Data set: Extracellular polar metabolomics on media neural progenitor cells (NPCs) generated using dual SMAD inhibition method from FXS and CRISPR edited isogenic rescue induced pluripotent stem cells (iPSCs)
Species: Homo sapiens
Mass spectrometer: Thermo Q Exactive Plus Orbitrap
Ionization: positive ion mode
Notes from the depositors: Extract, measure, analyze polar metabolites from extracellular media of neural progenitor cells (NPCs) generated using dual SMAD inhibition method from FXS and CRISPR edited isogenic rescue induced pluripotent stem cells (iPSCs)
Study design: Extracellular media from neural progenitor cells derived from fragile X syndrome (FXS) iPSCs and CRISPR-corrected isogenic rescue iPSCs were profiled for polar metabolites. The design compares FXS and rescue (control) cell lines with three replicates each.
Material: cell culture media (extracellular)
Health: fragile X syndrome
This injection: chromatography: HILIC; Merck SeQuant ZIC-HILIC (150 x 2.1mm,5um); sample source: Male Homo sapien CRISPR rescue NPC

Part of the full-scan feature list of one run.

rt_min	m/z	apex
6.43	336.120	9.5e4
6.43	374.213	8.9e4
6.43	172.097	8.7e4
6.43	116.118	8.4e4
6.45	172.116	3.5e5
6.45	198.079	2.5e5
6.45	314.138	2.2e5
6.45	73.078	1.8e5
6.45	214.099	1.8e5
6.45	212.084	1.2e5
6.45	158.117	1.0e5
6.45	215.094	8.3e4
6.45	178.097	8.2e4
6.45	213.171	8.1e4
6.45	585.287	7.6e4
6.45	200.058	7.6e4
6.45	202.155	7.4e4
6.45	139.098	5.7e4
6.48	226.107	1.8e5
6.48	222.108	1.4e5
6.48	222.116	1.2e5
6.48	260.112	8.7e4
6.48	149.082	8.3e4
6.50	188.092	1.2e5
6.50	118.134	1.1e5
6.50	179.081	1.0e5
6.50	163.098	9.9e4
6.50	301.110	9.6e4
6.50	213.159	8.1e4
6.50	365.206	7.3e4
6.53	89.108	3.2e5
6.53	135.092	1.7e5
6.53	252.191	8.0e4
6.53	452.880	7.3e4
6.55	158.129	4.0e5
6.55	223.074	2.5e5
6.55	117.067	1.5e5
6.55	160.108	1.0e5
6.55	132.065	8.4e4
6.55	220.133	7.7e4
6.55	220.040	7.3e4
6.55	119.093	6.6e4
6.55	181.133	6.0e4
6.57	112.112	1.3e5
6.57	160.097	1.1e5
6.57	175.108	9.6e4
6.57	124.041	9.3e4
6.57	89.071	9.3e4
6.57	137.107	8.9e4
6.60	92.037	3.9e5
6.60	209.149	9.9e4
6.60	158.165	8.3e4
6.60	103.087	5.7e4
6.62	116.058	3.9e5
6.62	121.076	1.8e5
6.62	88.095	1.1e5
6.62	157.045	1.0e5
6.62	239.248	8.3e4
6.62	155.137	8.2e4
6.62	167.101	7.3e4
6.62	164.128	6.3e4
6.65	91.055	4.4e5
6.65	116.109	2.6e5
6.65	232.040	2.0e5
6.65	222.112	1.8e5
6.65	206.129	1.3e5
6.65	158.040	1.2e5
6.65	237.196	1.2e5
6.65	144.138	1.1e5
6.65	140.126	8.6e4
6.65	196.096	8.2e4
6.65	196.144	7.9e4
6.67	116.030	4.6e5
6.67	160.034	4.3e5
6.67	138.091	1.3e5
6.67	192.138	1.0e5
6.67	204.179	8.0e4
6.69	140.068	4.3e5
6.69	180.102	4.2e5
6.69	236.072	1.8e5
6.69	368.166	1.6e5
6.69	224.091	1.1e5
6.69	445.164	1.0e5
6.69	154.053	9.9e4
6.69	216.123	9.9e4
6.72	251.054	2.4e5
6.72	126.091	2.1e5
6.72	79.042	1.9e5
6.72	355.172	1.8e5
6.72	189.160	1.7e5
6.72	142.086	1.7e5
6.72	184.144	1.6e5
6.72	280.186	1.4e5
6.72	365.105	1.1e5
6.72	261.121	9.9e4
6.72	138.055	9.7e4
6.72	300.201	9.5e4
6.72	71.072	8.4e4
6.74	255.155	3.4e5
6.74	138.053	3.1e5
6.74	344.133	2.3e5
6.74	175.119	1.7e5
6.74	434.176	1.5e5
6.74	366.115	1.4e5
6.74	183.079	1.3e5
6.74	216.084	1.3e5
6.74	103.055	1.2e5
6.74	169.133	1.0e5
6.74	240.587	9.9e4
6.74	168.065	9.3e4
6.74	249.144	7.5e4
6.74	259.190	6.5e4
6.76	252.048	3.0e5
6.76	80.050	2.9e5
6.76	116.090	2.5e5
6.76	327.158	2.5e5
6.76	125.107	2.3e5
6.76	198.112	2.2e5
6.76	71.063	2.1e5
6.76	268.186	1.6e5
6.76	335.091	1.3e5
6.76	208.133	1.1e5
6.76	103.123	9.6e4
6.76	206.081	9.5e4
6.76	450.154	9.4e4
6.76	456.159	9.3e4
6.76	278.247	9.2e4
6.76	174.160	7.2e4
6.79	283.132	3.5e5
6.79	98.060	2.1e5
6.79	315.017	7.9e4
6.81	191.186	2.1e5
6.81	204.063	1.3e5
6.81	118.134	1.2e5
6.81	260.058	1.1e5
6.81	164.070	9.7e4
6.84	225.144	1.7e5
6.84	228.232	1.5e5
6.84	290.102	1.0e5
6.84	244.097	9.9e4
6.84	190.122	7.3e4
6.84	160.076	7.3e4
6.84	326.122	6.4e4
6.86	185.165	7.8e4
6.86	358.218	7.7e4
6.88	179.154	4.4e5
6.88	121.065	4.3e5
6.88	130.123	3.7e5
6.88	118.090	2.3e5
6.88	118.123	2.2e5
6.88	246.112	2.1e5
6.88	180.113	1.9e5
6.88	228.102	1.9e5
6.88	155.154	1.6e5
6.88	294.202	1.6e5
6.88	185.128	1.5e5
6.88	277.082	1.4e5
6.88	182.165	1.3e5
6.88	204.123	1.2e5
6.88	137.082	1.1e5
6.88	341.185	1.1e5
6.88	437.132	1.0e5
6.88	223.144	9.5e4
6.88	261.054	8.5e4
6.88	208.096	8.4e4
6.88	178.086	8.4e4
6.88	225.123	8.2e4
6.88	175.108	7.7e4
6.88	147.055	7.4e4
6.88	128.143	7.2e4
6.88	75.056	5.8e4
6.91	255.101	2.6e5
6.91	343.200	2.3e5
6.91	106.086	2.1e5
6.91	333.168	1.2e5
6.91	239.160	1.1e5
6.91	116.143	9.5e4
6.91	71.061	8.7e4
6.91	87.056	8.5e4
6.91	124.040	8.5e4
6.91	286.103	8.3e4
6.91	169.072	8.2e4
6.91	142.050	8.0e4
6.91	220.040	7.9e4
6.91	91.095	7.1e4
6.91	152.056	6.3e4
6.91	132.081	5.4e4
6.93	85.076	4.3e5
6.93	360.179	2.0e5
6.93	118.091	2.0e5
6.93	165.113	1.8e5
6.93	283.175	1.3e5
6.93	388.253	9.6e4
6.93	212.106	9.4e4
6.93	137.107	9.1e4
6.93	224.139	6.8e4
6.95	143.081	4.2e5
6.95	208.144	2.9e5
6.95	99.092	2.8e5
6.95	264.191	1.4e5
